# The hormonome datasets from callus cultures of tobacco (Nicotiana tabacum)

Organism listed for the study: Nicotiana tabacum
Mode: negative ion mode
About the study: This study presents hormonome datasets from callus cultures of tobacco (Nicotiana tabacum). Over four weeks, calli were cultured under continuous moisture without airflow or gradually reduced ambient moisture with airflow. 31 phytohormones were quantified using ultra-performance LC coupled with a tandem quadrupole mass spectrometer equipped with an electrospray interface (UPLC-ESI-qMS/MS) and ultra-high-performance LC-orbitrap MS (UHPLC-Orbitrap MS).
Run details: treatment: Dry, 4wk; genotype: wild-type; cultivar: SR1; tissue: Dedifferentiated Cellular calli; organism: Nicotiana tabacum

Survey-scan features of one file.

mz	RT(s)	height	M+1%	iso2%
291.108	415	2.6e4	-	-
291.145	415	4.9e4	-	-
289.104	416	5.4e3	-	-
289.039	416	1.7e3	-	-
289.002	416	1.5e3	-	-
289.181	417	1.8e3	-	-
289.049	419	2.3e3	-	-
291.182	419	2.3e4	-	-
291.072	422	3.9e3	-	-
291.160	422	2.8e3	-	-
289.075	424	4.5e4	-	-
291.135	427	9.2e4	-	-
289.180	429	1.7e3	-	-
289.182	429	1.2e3	-	-
291.091	429	2.2e5	-	-
289.166	430	2.0e5	-	-
291.009	431	1.8e3	-	-
289.112	432	2.8e3	-	-
289.034	432	1.9e3	-	-
291.145	433	7.6e4	-	-
291.099	437	1.2e5	-	-
289.102	437	7.3e3	-	-
289.148	438	1.7e3	-	-
291.182	439	5.1e3	-	-
290.988	440	1.9e3	-	-
289.083	440	1.0e5	-	-
289.062	440	1.9e4	-	-
291.054	441	2.3e3	-	-
289.120	442	1.0e5	-	-
291.009	442	1.1e3	-	-
289.093	442	1.0e5	-	-
291.160	442	2.4e3	-	-
289.036	444	2.7e3	-	-
291.073	447	4.2e3	-	-
289.147	447	9.9e2	-	-
289.129	449	2.2e5	-	-
289.166	449	1.8e5	-	-
291.091	449	2.2e5	-	-
137.025	451	1.8e5	-	-
140.986	453	3.2e4	-	-
141.056	453	2.4e4	-	-
137.061	453	3.4e3	-	-
141.017	454	3.2e4	-	-
141.046	455	7.6e2	-	-
140.994	456	6.9e2	-	-
141.050	456	5.0e3	-	-
137.043	457	1.3e3	-	-
137.027	458	2.7e3	-	-
137.020	459	5.2e4	-	-
140.986	460	3.3e4	-	-
137.030	462	1.7e3	-	-
137.044	463	1.5e3	-	-
137.036	463	2.9e3	-	-
140.986	464	3.4e4	-	-
136.999	465	1.1e3	-	-
137.097	468	1.3e3	-	-
141.050	468	1.6e4	-	-
140.986	469	3.4e4	-	-
137.044	470	1.3e3	-	-
137.020	470	5.7e3	-	-
137.036	470	2.5e3	-	-
137.061	472	9.9e3	-	-
141.092	475	1.5e4	-	-
137.006	476	7.2e2	-	-
140.986	478	3.2e4	-	-
136.992	478	1.8e3	-	-
137.036	479	2.7e3	-	-
141.050	480	4.2e5	-	-
141.056	480	6.6e4	-	-
137.018	482	9.4e3	-	-
137.019	483	1.6e4	-	-
141.044	485	1.1e3	-	-
137.024	485	2.6e6	-	-
137.033	487	4.8e3	-	-
137.019	489	9.4e3	-	-
137.044	490	2.3e3	-	-
137.035	492	2.5e3	-	-
137.040	492	1.6e3	-	-
137.013	492	1.1e3	-	-
141.046	493	1.1e3	-	-
136.991	493	1.7e3	-	-
140.986	495	3.5e4	-	-
137.097	495	3.2e3	-	-
137.000	495	1.1e3	-	-
137.061	497	3.7e3	-	-
141.067	497	7.1e2	-	-
137.044	498	1.0e3	-	-
137.032	498	8.4e2	-	-
137.061	499	2.9e3	-	-
140.986	501	3.1e4	-	-
137.007	502	5.9e2	-	-
137.004	503	1.6e3	-	-
140.986	504	3.7e4	-	-
140.986	506	3.4e4	-	-
137.036	507	2.9e3	-	-
136.991	507	2.0e3	-	-
137.052	509	1.3e3	-	-
137.049	509	1.6e3	-	-
137.030	510	1.4e3	-	-
137.020	511	2.0e3	-	-
